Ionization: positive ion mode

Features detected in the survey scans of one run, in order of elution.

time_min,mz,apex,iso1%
0.93,448.175,5.1e1,-
0.93,451.054,4.6e1,-
0.93,189.044,4.4e1,-
0.93,1580.006,3.5e1,-
0.93,493.152,3.2e1,-
0.93,115.041,2.9e1,-
0.94,475.175,6.5e1,-
0.94,1049.345,5.3e1,-
0.94,673.186,5.2e1,-
0.94,134.046,5.2e1,-
0.94,381.551,4.7e1,-
0.94,304.159,2.6e1,-
0.95,134.048,5.9e1,-
0.95,576.103,4.9e1,-
0.95,396.043,4.4e1,-
0.95,645.165,2.9e1,-
0.96,1201.241,5.0e1,-
0.96,1202.260,2.8e1,-
0.96,1544.379,2.1e1,-
0.96,499.119,4.1e1,-
0.96,860.121,2.3e1,-
0.96,1185.259,2.3e1,-
0.96,184.080,2.3e1,-
0.97,965.178,4.5e1,-
0.98,607.092,6.8e1,21
0.98,625.068,4.8e1,-
0.98,113.024,3.0e1,-
0.98,758.988,2.4e1,-
0.98,949.212,2.3e1,-
0.98,106.049,2.0e1,-
0.99,125.026,3.0e1,-
1.00,134.052,3.7e1,-
1.00,565.058,1.7e1,-
1.01,120.066,2.0e1,-
1.01,219.035,1.9e1,-
1.01,174.894,1.8e1,-
1.01,105.111,1.7e1,-
1.01,603.083,1.6e1,-
1.01,460.209,4.6e1,-
1.01,500.118,1.4e1,-
1.02,325.120,3.3e1,-
1.03,707.227,4.1e1,-
1.03,837.147,3.8e1,-
1.03,797.147,2.9e1,-
1.03,1139.244,1.3e1,-
1.05,739.167,3.2e1,-
1.05,325.112,2.9e1,-
1.05,805.171,2.6e1,-
1.05,836.129,2.6e1,-
1.05,531.066,2.4e1,-
1.05,525.170,1.6e1,-
1.06,494.008,1.6e1,-
1.07,396.044,4.4e1,-
1.07,495.017,2.9e1,-
1.07,451.046,1.5e1,-
1.08,264.030,4.0e1,-
1.08,397.041,2.2e1,-
1.09,175.123,1.5e1,-
1.09,116.072,1.4e1,-
1.12,396.038,4.5e1,-
1.12,115.040,2.4e1,-
1.14,322.974,3.9e1,-
1.15,157.016,6.1e1,-
1.16,335.978,3.9e1,-
1.16,205.948,1.4e1,-
1.17,189.039,2.6e1,-
1.17,379.979,2.5e1,-
1.18,393.990,2.9e1,-
1.18,268.949,1.9e1,-
1.19,453.997,1.3e1,-
1.20,115.038,1.9e1,-
1.21,215.019,3.7e1,-
1.21,143.041,2.7e1,-
1.21,131.030,1.6e1,-
1.22,247.046,6.8e1,-
1.22,363.007,5.1e1,-
1.22,147.076,3.7e1,-
1.23,130.050,4.7e1,-
1.23,123.049,3.8e1,-
1.23,437.986,2.9e1,-
1.25,544.090,2.0e1,-
1.26,275.992,1.8e1,-
1.27,143.035,2.6e1,-
1.28,589.080,2.8e1,-
1.29,514.133,6.8e1,-
1.29,157.016,4.4e1,-
1.30,101.024,1.8e1,-
1.31,319.986,1.3e1,-
1.32,356.161,6.4e1,-
1.32,219.101,4.3e1,-
1.32,115.042,3.3e1,-
1.32,711.143,2.6e1,-
1.32,147.076,2.6e1,-
1.32,119.093,2.3e1,-
1.32,407.007,1.5e1,-
1.32,161.042,1.3e1,-
1.33,136.064,6.1e1,-
1.33,112.052,5.3e1,-
1.33,261.063,3.3e1,-
1.33,147.031,1.4e1,-
